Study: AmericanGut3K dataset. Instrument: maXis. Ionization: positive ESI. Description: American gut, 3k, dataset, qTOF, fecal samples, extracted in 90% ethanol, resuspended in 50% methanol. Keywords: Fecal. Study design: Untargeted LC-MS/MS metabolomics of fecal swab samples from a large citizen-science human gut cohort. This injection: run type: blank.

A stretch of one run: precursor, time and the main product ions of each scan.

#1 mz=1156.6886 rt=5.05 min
- 1156.690:1000
- 425.244:494
- 538.321:409
- 338.205:226
- 212.161:217
- 669.422:211
- 858.494:183
- 946.526:169
- 945.518:166
- 601.372:146
- 184.165:143
- 831.029:137
- 1025.582:126
- 232.089:117

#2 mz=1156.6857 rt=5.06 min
- 1156.684:1000
- 538.321:391
- 945.510:391
- 443.248:288
- 946.526:269
- 669.418:262
- 212.169:259
- 425.240:228
- 601.356:219
- 859.486:175
- 213.169:169
- 556.330:166
- 232.088:159
- 460.276:159

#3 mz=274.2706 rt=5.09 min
- 256.262:1000
- 106.084:648
- 156.891:465
- 102.089:451
- 152.948:422
- 150.118:408
- 145.992:324
- 227.913:310
- 113.963:268
- 145.087:239
- 194.108:225

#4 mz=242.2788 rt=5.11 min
- 85.102:1000
- 221.082:1000
- 203.079:976
- 188.912:786

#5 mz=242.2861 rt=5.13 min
- 242.285:1000
- 162.975:118
- 184.109:97
- 89.061:80
- 195.118:65
- 174.882:50

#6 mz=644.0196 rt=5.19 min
- 644.012:1000
- 384.239:135
- 572.270:102
- 331.180:96
- 437.197:87
- 115.962:78
- 247.098:78
- 284.994:78
- 161.021:75
- 554.027:75
- 334.126:69
- 412.231:69
- 151.007:66
- 184.054:66

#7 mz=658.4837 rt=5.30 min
- 117.090:1000
- 175.134:366
- 115.074:216
- 349.260:216
- 658.480:138
- 157.115:132
- 176.136:132
- 291.217:129
- 233.176:93
- 217.166:90
- 615.016:90
- 350.148:84
- 438.806:84
- 115.052:81

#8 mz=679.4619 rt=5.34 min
- 679.464:1000
- 393.288:28
- 631.764:28
- 664.695:27
- 117.096:25
- 608.676:25
- 623.051:25
- 131.062:21
- 309.207:21
- 676.523:21
- 365.171:20
- 492.697:18
- 659.037:18
- 663.437:18

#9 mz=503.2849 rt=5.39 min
- 503.287:1000
- 256.783:113
- 457.276:98
- 95.123:89
- 416.988:86
- 255.965:83
- 435.303:83
- 501.253:80
- 339.205:76
- 355.028:73
- 445.156:73
- 397.798:67
- 118.081:64
- 175.072:64

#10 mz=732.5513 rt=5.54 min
- 732.556:1000
- 578.973:352
- 115.964:330
- 281.069:330
- 716.556:319
- 407.300:297
- 614.787:286
- 719.605:286
- 200.156:275
- 80.948:264
- 170.856:264
- 331.218:264
- 706.040:242
- 582.502:220

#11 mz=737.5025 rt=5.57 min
- 737.503:1000
- 733.549:42
- 414.839:16
- 275.185:15
- 234.167:13
- 734.554:13
- 224.995:12
- 337.237:12
- 181.056:12
- 339.251:12
- 711.851:12
- 722.275:12
- 175.096:11
- 519.344:11

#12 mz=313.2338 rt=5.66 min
- 313.237:1000
- 196.999:102
- 173.022:94
- 184.040:94
- 279.225:91
- 81.069:88
- 158.925:79
- 272.178:64
- 117.070:61
- 153.128:58
- 187.115:47
- 209.035:47
- 307.873:47

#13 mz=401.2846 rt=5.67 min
- 401.288:1000
- 312.203:138
- 238.107:125
- 377.009:125
- 359.985:119
- 399.288:109
- 328.968:103
- 281.002:93
- 169.085:90
- 366.999:87
- 367.991:87
- 247.927:80
- 245.936:77
- 388.154:77

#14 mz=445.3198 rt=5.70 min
- 445.314:1000
- 443.304:214
- 157.045:121
- 330.124:114
- 279.007:110
- 239.172:76
- 383.174:72
- 144.927:69
- 247.003:65
- 344.810:65
- 130.072:59

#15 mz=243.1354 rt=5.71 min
- 85.102:1000

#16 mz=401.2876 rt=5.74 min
- 401.282:1000
- 377.010:180
- 337.003:142
- 369.003:136
- 367.009:132
- 377.992:108
- 132.177:105
- 133.969:102
- 356.979:88
- 212.103:85
- 309.967:78
- 379.999:78
- 133.082:75
- 287.919:75

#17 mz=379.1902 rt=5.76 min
- 379.188:1000
- 360.013:79
- 366.992:71
- 114.054:57
- 272.976:57
- 115.965:49
- 172.137:45
- 133.084:43
- 147.027:41
- 278.995:41
- 377.256:39
- 187.154:36
- 290.999:36

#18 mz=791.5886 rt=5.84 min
- 791.596:1000
- 773.570:432
- 175.135:396
- 117.091:381
- 385.894:331
- 245.092:317
- 99.081:288
- 507.031:230
- 249.134:216
- 326.140:180
- 344.074:180
- 454.800:180
- 381.340:151
- 447.273:151

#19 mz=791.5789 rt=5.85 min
- 791.588:1000
- 175.134:494
- 233.185:494
- 291.215:494
- 117.090:482
- 311.023:353
- 622.028:353
- 393.990:341
- 640.990:306
- 773.509:306
- 540.003:282
- 727.972:271
- 789.417:271
- 227.176:259

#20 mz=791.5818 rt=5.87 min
- 175.061:1000
- 702.049:703
- 464.013:676
- 117.091:649
- 465.332:595
- 562.023:595
- 175.131:541
- 461.053:541
- 729.938:541
- 773.501:541
- 448.287:513
- 493.069:513
- 550.889:513
- 737.499:513

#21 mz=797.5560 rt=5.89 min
- 795.543:1000
- 797.549:156
- 610.410:40

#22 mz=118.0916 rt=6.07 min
- 76.934:1000
- 115.056:520

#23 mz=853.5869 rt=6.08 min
- 853.588:1000
- 377.941:87
- 648.330:69
- 161.089:67
- 336.861:62
- 682.824:62
- 350.804:57
- 615.034:57
- 754.843:57
- 719.504:52
- 764.902:52
- 86.096:50
- 851.548:50
- 601.199:47

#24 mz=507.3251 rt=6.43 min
- 507.326:1000
- 505.278:107
- 428.908:95
- 280.774:83
- 505.340:81
- 391.184:71
- 277.068:67
- 505.485:57
- 505.198:55
- 248.188:52
- 337.176:52
- 165.002:48
- 233.158:48
- 175.101:45

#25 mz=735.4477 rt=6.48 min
- 735.453:1000
- 631.404:148
- 689.448:117
- 578.983:101
- 87.045:88
- 108.086:88
- 690.479:88
- 578.392:85
- 690.444:79
- 283.014:73
- 607.861:66
- 508.973:60
- 529.339:54
- 732.497:50

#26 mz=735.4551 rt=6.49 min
- 735.455:1000
- 689.463:122
- 413.221:89
- 690.434:71
- 247.229:66
- 541.083:66
- 88.050:63
- 545.095:63
- 561.026:63
- 671.161:58
- 338.974:56
- 167.066:53
- 313.120:53
- 322.018:53

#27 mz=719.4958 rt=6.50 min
- 719.494:1000
- 717.566:124
- 102.068:102
- 549.181:88
- 121.103:79
- 244.171:79
- 361.174:79
- 290.903:73
- 481.770:73
- 691.120:71
- 135.083:68
- 272.994:62
- 563.046:62
- 547.081:59

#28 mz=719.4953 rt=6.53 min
- 719.495:1000
- 678.989:102
- 382.757:95
- 713.995:95
- 526.156:92
- 241.016:86
- 715.910:86
- 264.924:57
- 662.920:57
- 672.084:57
- 677.451:57
- 280.167:54
- 419.191:54
- 716.522:54

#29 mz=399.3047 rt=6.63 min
- 399.310:1000
- 376.996:163
- 397.328:139
- 368.999:94
- 368.007:81
- 383.349:81
- 379.322:68
- 159.117:66
- 200.182:66
- 151.981:63
- 380.283:63
- 199.076:60
- 169.036:58
- 177.112:58

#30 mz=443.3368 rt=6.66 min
- 443.334:1000
- 399.227:76
- 171.056:74
- 82.940:69
- 117.094:69
- 140.958:62
- 385.180:59
- 441.317:57
- 124.930:52
- 413.172:52
- 111.065:48
- 256.878:38

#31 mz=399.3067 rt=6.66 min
- 399.306:1000
- 115.956:141
- 229.921:132
- 194.125:84
- 378.003:81
- 354.091:78
- 397.303:76
- 342.143:73
- 159.076:70
- 377.004:70
- 177.976:65
- 162.138:62
- 82.946:54
- 379.316:51

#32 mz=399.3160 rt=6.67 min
- 366.998:1000
- 377.002:707
- 379.318:467
- 189.120:440
- 133.061:387
- 255.860:387
- 359.216:387
- 276.149:373
- 107.964:347
- 359.252:307
- 168.075:280
- 397.232:280
- 397.369:267
- 357.212:253

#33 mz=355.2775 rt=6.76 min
- 355.280:1000
- 331.302:201
- 313.290:81
- 332.304:72
- 349.320:50
- 245.223:44
- 230.122:39
- 95.017:38
- 113.079:36
- 161.100:35
- 89.039:33
- 288.032:33
- 149.101:32
- 75.028:29

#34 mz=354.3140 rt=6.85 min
- 331.301:1000
- 313.299:405
- 349.327:273
- 75.027:254
- 225.043:200
- 314.292:195
- 248.810:161
- 107.052:141
- 137.080:117
- 319.088:112
- 351.318:112
- 117.068:107
- 141.127:107
- 160.130:102

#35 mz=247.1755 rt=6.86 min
- 124.087:1000
- 148.088:245
- 83.060:91
- 189.117:88
- 107.966:74
- 206.136:63
- 107.059:44

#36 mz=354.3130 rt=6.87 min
- 331.304:1000
- 354.314:919
- 95.017:506
- 313.291:506
- 113.062:494
- 77.005:471
- 143.140:471
- 147.081:414
- 332.309:402
- 113.127:391
- 89.036:345
- 135.081:345
- 313.316:322
- 131.088:299

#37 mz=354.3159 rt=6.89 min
- 331.301:1000
- 354.319:970
- 349.312:366
- 127.096:336
- 295.284:336
- 350.322:328
- 313.299:313
- 332.298:284
- 333.313:276
- 149.094:254
- 314.981:246
- 131.091:239
- 99.060:231
- 153.097:231

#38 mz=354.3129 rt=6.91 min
- 354.317:1000
- 331.308:879
- 311.282:284
- 315.298:276
- 113.083:259
- 146.104:259
- 116.057:241
- 95.015:216
- 245.235:216
- 313.287:207
- 172.976:198
- 149.098:190
- 89.040:181
- 129.068:181

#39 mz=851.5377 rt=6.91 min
- 851.536:1000
- 847.573:103
- 177.088:86
- 805.532:84
- 183.119:75
- 357.186:75
- 87.044:64
- 790.354:61
- 806.541:61
- 242.107:56
- 787.341:56
- 795.309:56
- 844.511:56
- 375.137:53

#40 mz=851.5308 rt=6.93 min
- 851.537:1000
- 847.564:140
- 748.483:116
- 160.042:90
- 849.458:90
- 806.533:66
- 805.537:61
- 747.491:58
- 244.931:56
- 644.022:56
- 760.528:56
- 329.831:53
- 545.396:53
- 832.024:53

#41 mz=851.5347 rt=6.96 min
- 851.530:1000
- 806.533:124
- 298.171:103
- 805.524:96
- 847.576:92
- 848.594:85
- 791.232:70
- 320.114:66
- 241.088:63
- 766.709:61
- 101.099:59
- 226.111:59
- 849.577:56
- 772.639:54

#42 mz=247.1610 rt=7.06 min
- 124.087:1000
- 247.158:156
- 148.084:142
- 190.053:136
- 110.951:122
- 80.946:97
- 84.042:97
- 188.958:80
- 84.062:74
- 125.088:71
- 206.906:71
- 83.058:65
- 178.908:57
- 230.153:54

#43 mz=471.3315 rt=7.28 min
- 471.331:1000
- 208.952:80
- 168.058:78
- 442.694:73
- 285.292:65
- 90.974:62
- 318.236:62
- 187.959:60
- 217.958:52
- 311.142:50
- 162.905:47
- 436.798:40

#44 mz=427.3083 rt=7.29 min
- 103.045:1000
- 268.109:914
- 280.846:629
- 356.231:629
- 327.797:514
- 421.864:514
- 406.925:486

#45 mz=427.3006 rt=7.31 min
- 427.304:1000
- 284.816:81
- 91.057:79
- 186.872:61
- 179.118:56
- 366.811:56
- 285.800:51

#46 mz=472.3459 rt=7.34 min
- 453.309:1000
- 194.948:800
- 113.961:771
- 457.318:714
- 470.341:686
- 212.043:657
- 270.147:657
- 204.937:600
- 242.906:600
- 284.812:600
- 155.024:571
- 427.279:571
- 372.750:543
- 291.204:514

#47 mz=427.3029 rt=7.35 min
- 427.301:1000
- 203.185:132
- 147.052:108
- 425.274:102
- 343.019:89
- 197.008:77
- 109.103:74
- 384.742:68
- 270.017:62
- 254.993:58

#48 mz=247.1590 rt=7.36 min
- 124.087:1000
- 206.140:122
- 86.090:79
- 125.077:55
- 189.120:41

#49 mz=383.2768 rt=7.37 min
- 383.271:1000
- 381.323:160
- 94.033:101
- 86.104:97
- 381.255:69
- 381.186:63
- 358.204:60
- 283.851:50

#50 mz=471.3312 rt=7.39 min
- 471.330:1000
- 88.048:134
- 166.950:103
- 241.159:94
- 209.891:91
- 233.784:89
- 180.985:80
- 428.307:77
- 307.104:74
- 222.942:66
- 367.699:60
- 445.961:49
- 391.311:46

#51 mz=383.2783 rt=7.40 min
- 383.275:1000
- 338.341:71
- 332.842:69
- 261.267:67
- 87.044:62
- 129.033:62
- 121.055:60
- 301.859:55
- 380.817:40

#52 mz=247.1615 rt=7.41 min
- 124.087:1000
- 148.089:118
- 125.088:80
- 212.145:71
- 194.947:59
- 155.966:53
- 165.112:50

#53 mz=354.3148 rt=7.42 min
- 331.304:1000
- 354.320:785
- 313.292:387
- 77.005:353
- 107.053:318
- 332.320:318
- 147.085:218
- 117.072:195
- 75.028:175
- 331.757:109
- 87.023:100
- 141.114:100
- 230.144:97
- 235.213:92

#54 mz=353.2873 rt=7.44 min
- 331.305:1000
- 353.290:209
- 314.296:195
- 313.294:182
- 349.315:154
- 99.063:117
- 95.016:86
- 281.821:85
- 351.284:81
- 127.096:64
- 89.040:58
- 114.080:58
- 329.809:58
- 75.027:55

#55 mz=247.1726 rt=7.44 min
- 124.086:1000
- 247.170:179
- 148.084:132
- 221.157:104
- 126.054:64
- 207.142:60
- 125.089:57
- 165.115:57
- 167.088:49

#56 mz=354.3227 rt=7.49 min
- 331.306:1000
- 354.320:544
- 313.291:430
- 332.306:295
- 99.061:170
- 75.026:134
- 121.068:130
- 77.006:101
- 117.073:90
- 251.273:84
- 147.083:73
- 86.108:68
- 159.127:66
- 143.087:62

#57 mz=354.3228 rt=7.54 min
- 331.304:1000
- 354.320:471
- 332.306:288
- 77.005:278
- 314.298:255
- 93.037:180
- 117.072:180
- 95.017:121
- 75.027:114
- 101.039:111
- 145.102:111
- 165.092:95
- 225.197:91
- 195.145:82

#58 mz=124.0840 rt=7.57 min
- 124.087:1000
- 124.038:129
- 123.093:34

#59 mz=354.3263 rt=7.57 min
- 331.301:1000
- 313.293:802
- 131.089:385
- 332.309:288
- 95.015:233
- 147.088:188
- 113.079:160
- 329.307:156
- 338.335:146
- 75.025:142
- 229.157:142
- 311.280:118
- 119.045:111
- 125.130:108

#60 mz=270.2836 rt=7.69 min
- 270.280:1000
- 85.099:69
- 158.937:63
- 99.082:48

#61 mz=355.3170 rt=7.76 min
- 331.306:1000
- 332.308:342
- 313.293:231
- 95.015:185
- 77.004:182
- 353.276:182
- 338.348:151
- 339.771:145
- 113.080:128
- 99.062:111
- 163.146:111
- 75.027:91
- 165.053:91
- 131.088:85

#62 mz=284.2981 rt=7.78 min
- 157.113:1000
- 91.055:892
- 83.022:838
- 101.057:838
- 198.172:784
- 181.048:730
- 261.892:730
- 209.186:649
- 216.973:649
- 158.153:595
- 194.079:595
- 265.257:541

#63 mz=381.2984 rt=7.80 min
- 381.296:1000
- 338.346:151
- 188.052:113
- 321.325:110
- 170.152:96
- 347.288:92
- 343.199:86
- 149.131:68
- 226.038:58
- 296.093:55

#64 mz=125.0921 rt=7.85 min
- 83.058:1000

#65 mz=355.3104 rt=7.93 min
- 331.303:1000
- 77.006:258
- 131.089:258
- 332.309:207
- 313.297:159
- 314.294:159
- 117.069:153
- 147.090:146
- 113.078:143
- 95.014:124
- 201.125:121
- 101.041:111
- 333.303:108
- 153.095:96

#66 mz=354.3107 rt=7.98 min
- 331.303:1000
- 313.297:249
- 332.303:249
- 349.309:173
- 314.292:154
- 121.073:127
- 117.072:117
- 77.005:100
- 271.260:98
- 75.026:92
- 97.028:92
- 97.048:89
- 97.096:87
- 135.112:87

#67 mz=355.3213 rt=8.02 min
- 331.303:1000
- 332.309:414
- 313.296:320
- 77.004:246
- 131.091:186
- 355.321:181
- 295.274:141
- 353.286:141
- 113.077:121
- 145.105:119
- 349.309:98
- 104.063:74
- 153.161:72
- 295.227:72

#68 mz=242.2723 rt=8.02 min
- 85.102:1000
- 183.210:299
- 218.864:262

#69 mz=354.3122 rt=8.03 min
- 331.302:1000
- 354.317:505
- 332.308:271
- 131.090:99
- 313.295:84
- 95.017:80
- 75.026:78
- 141.119:77
- 147.086:75
- 308.900:75
- 77.004:73
- 309.888:68
- 332.921:65
- 79.020:55

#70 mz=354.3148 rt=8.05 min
- 331.303:1000
- 354.319:471
- 332.305:374
- 313.293:257
- 75.025:175
- 131.092:166
- 117.072:139
- 333.300:118
- 111.116:114
- 350.319:112
- 349.305:109
- 314.298:93
- 295.277:91
- 310.303:91

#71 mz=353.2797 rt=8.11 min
- 331.301:1000
- 313.294:709
- 332.308:345
- 77.008:333
- 117.075:303
- 101.024:260
- 179.190:200
- 314.275:188
- 75.025:182
- 101.042:170
- 349.330:158
- 351.172:158
- 166.098:139
- 228.873:133

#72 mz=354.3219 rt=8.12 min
- 331.302:1000
- 313.299:270
- 349.323:184
- 314.296:171
- 77.004:134
- 89.061:97
- 313.265:97
- 293.294:94
- 331.251:92
- 95.022:89
- 255.209:84
- 147.086:79
- 177.132:79
- 165.089:76

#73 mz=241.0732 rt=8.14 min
- 75.046:1000
- 181.168:919
- 85.092:892
- 175.062:622
- 126.968:487

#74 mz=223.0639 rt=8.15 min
- 207.035:1000
- 200.976:522
- 156.985:469
- 178.118:423
- 137.963:351
- 121.098:270
- 209.020:270
- 169.938:261
- 177.955:261
- 180.067:252
- 145.101:225
- 119.048:216
- 182.185:198
- 174.993:189

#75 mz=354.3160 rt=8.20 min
- 331.304:1000
- 354.312:230
- 131.090:216
- 313.298:194
- 351.309:177
- 149.098:163
- 147.083:124
- 314.298:124
- 177.030:98
- 295.283:96
- 315.290:90
- 102.042:87
- 296.286:84
- 77.004:81

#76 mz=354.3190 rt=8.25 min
- 331.303:1000
- 354.323:474
- 332.302:324
- 313.301:279
- 333.302:153
- 274.107:114
- 314.287:111
- 315.319:108
- 167.189:102
- 81.075:99
- 97.106:99
- 349.320:99
- 83.083:90
- 117.073:90

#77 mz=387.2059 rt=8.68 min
- 387.202:1000
- 341.192:173
- 339.347:118
- 322.269:76
- 83.086:69
- 283.153:46
- 265.012:42
- 371.230:42
- 215.850:39
- 311.136:37

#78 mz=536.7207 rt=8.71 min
- 282.278:1000
- 299.301:151
- 175.139:123
- 87.045:111
- 281.297:99
- 283.270:96
- 365.175:82
- 292.214:77
- 133.066:75
- 160.910:72
- 117.092:70
- 310.212:65
- 290.206:62
- 389.372:62

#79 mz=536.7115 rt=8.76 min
- 282.281:1000
- 175.138:218
- 299.307:136
- 371.096:103
- 283.280:98
- 196.137:89
- 281.296:89
- 302.309:84
- 207.035:79
- 534.337:79
- 250.767:77
- 273.185:77
- 127.035:74
- 334.173:74

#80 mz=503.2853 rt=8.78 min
- 503.287:1000
- 457.276:169
- 99.082:94
- 284.823:94
- 169.039:91
- 190.901:91
- 458.209:89
- 189.133:86
- 109.102:83
- 396.944:74
- 402.251:74
- 145.089:69
- 203.879:69
- 320.164:69

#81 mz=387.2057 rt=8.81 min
- 385.303:1000
- 341.198:742
- 385.254:742
- 339.337:606
- 169.158:439
- 342.145:409
- 150.138:394
- 283.152:364
- 181.161:333
- 349.017:242

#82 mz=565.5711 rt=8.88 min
- 565.567:1000
- 310.312:645
- 282.281:549
- 281.295:188
- 299.304:179
- 309.323:138
- 327.336:130
- 311.308:96
- 562.330:87
- 283.280:83
- 186.126:57
- 244.163:50
- 293.013:50
- 351.226:49

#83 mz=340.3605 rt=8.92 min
- 338.342:1000
- 301.866:619
- 176.046:413
- 111.106:397
- 112.083:349
- 295.881:333
- 338.136:333
- 268.259:318
- 270.268:302
- 251.896:286
- 303.303:286
- 300.155:270

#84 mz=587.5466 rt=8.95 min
- 587.548:1000
- 558.005:345
- 87.043:124
- 475.990:76
- 559.021:69
- 391.044:62
- 382.855:60
- 421.235:60
- 268.044:55
- 478.967:53
- 297.172:50
- 265.953:48
- 517.994:47
- 536.965:47

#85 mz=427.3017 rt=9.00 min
- 427.306:1000
- 169.072:136
- 407.387:122
- 150.029:109
- 254.246:99
- 247.164:93
- 101.058:79
- 361.808:79
- 425.466:76
- 145.101:73
- 382.260:66

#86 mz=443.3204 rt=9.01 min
- 399.245:1000
- 441.317:834
- 251.053:750
- 191.078:667
- 393.743:667
- 205.172:625
- 374.733:542
- 341.195:500
- 117.054:438
- 169.048:438
- 300.759:438
- 307.137:438
- 352.715:438
- 299.149:417

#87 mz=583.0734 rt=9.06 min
- 558.029:1000
- 299.308:598
- 265.950:587
- 419.121:554
- 247.833:543
- 117.090:478
- 563.542:467
- 81.031:456
- 282.279:456
- 371.238:456
- 133.104:424
- 279.199:402
- 455.997:380
- 142.049:370

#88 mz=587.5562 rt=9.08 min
- 587.549:1000
- 586.042:311
- 558.018:171
- 531.251:41
- 583.796:34
- 559.020:32
- 476.002:31
- 175.140:29
- 173.137:26
- 475.190:26
- 86.099:23
- 246.908:22
- 410.780:22
- 531.351:22

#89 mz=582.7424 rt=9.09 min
- 558.016:1000
- 282.280:539
- 580.552:365
- 476.004:283
- 125.992:228
- 399.225:219
- 495.995:196
- 206.965:169
- 267.849:160
- 115.079:151
- 117.096:151
- 289.940:151
- 290.934:151
- 324.284:151

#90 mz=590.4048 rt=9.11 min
- 587.549:1000
- 588.558:402
- 310.310:149
- 590.402:109
- 588.883:78
- 282.281:44

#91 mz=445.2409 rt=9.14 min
- 445.240:1000
- 443.332:620
- 399.229:146
- 161.134:115
- 425.339:112
- 166.130:103
- 203.182:87
- 85.101:84
- 143.011:81
- 314.292:75
- 376.723:72
- 400.252:72
- 277.174:69
- 328.826:69
